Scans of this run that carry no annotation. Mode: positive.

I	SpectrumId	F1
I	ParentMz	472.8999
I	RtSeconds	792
mz  Height %
200.954  100
211.095  25
203.068  23
356.861  23
242.885  22
194.811  21
135.000  20
367.205  20
158.962  18
304.906  17
311.853  17
292.909  16
295.216  16
201.952  15
319.793  15
310.884  14
332.850  14
226.951  14
266.905  14
362.890  14
367.835  13
200.059  13

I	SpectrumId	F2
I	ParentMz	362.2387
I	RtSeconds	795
mz  Height %
362.242  100
227.977  23
241.922  21
228.897  20
240.053  19
186.942  18
182.918  18
278.938  17
188.916  17
224.938  17
246.915  17
232.051  17
333.231  16
164.922  15
230.062  15
172.940  15
212.950  15
149.119  14
206.921  14
262.889  13
160.931  13
210.954  13

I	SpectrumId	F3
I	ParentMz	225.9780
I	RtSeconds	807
mz  Height %
101.948  100
178.998  33
116.968  33
166.939  28
181.953  23
143.995  19
176.983  18
113.959  18
163.943  18
109.100  17
117.934  17
105.947  17
128.953  16
207.858  16
186.946  16
175.942  15
131.972  15
119.946  15
133.037  15
207.084  15
162.014  14
157.984  14

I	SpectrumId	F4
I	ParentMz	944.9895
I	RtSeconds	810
mz  Height %
815.158  100
839.866  90
286.140  82
764.421  76
608.798  74
695.792  72
786.695  68
135.053  66
834.712  66
872.563  65
767.742  63
835.719  63
680.740  59
747.785  53
104.056  49
674.803  49
856.803  37
928.970  34
818.645  32
229.145  28
492.943  28

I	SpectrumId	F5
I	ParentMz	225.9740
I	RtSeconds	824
mz  Height %
101.949  100
126.966  22
174.969  20
119.965  20
105.936  19
116.969  18
138.962  18
98.960  17
163.911  17
172.900  16
182.895  16
118.965  15
117.978  14
116.931  14
128.940  14
145.928  13
167.915  12
176.983  12
184.971  12
186.901  12
155.911  12
100.955  12

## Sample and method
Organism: Acropora yongei
Acquired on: maXis
Preparation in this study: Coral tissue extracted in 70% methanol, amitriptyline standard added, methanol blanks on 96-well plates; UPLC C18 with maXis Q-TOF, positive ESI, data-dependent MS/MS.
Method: C18 UPLC, positive ESI, maXis Q-TOF
Extract: 70% methanol
Material: coral tissue extract
Dataset: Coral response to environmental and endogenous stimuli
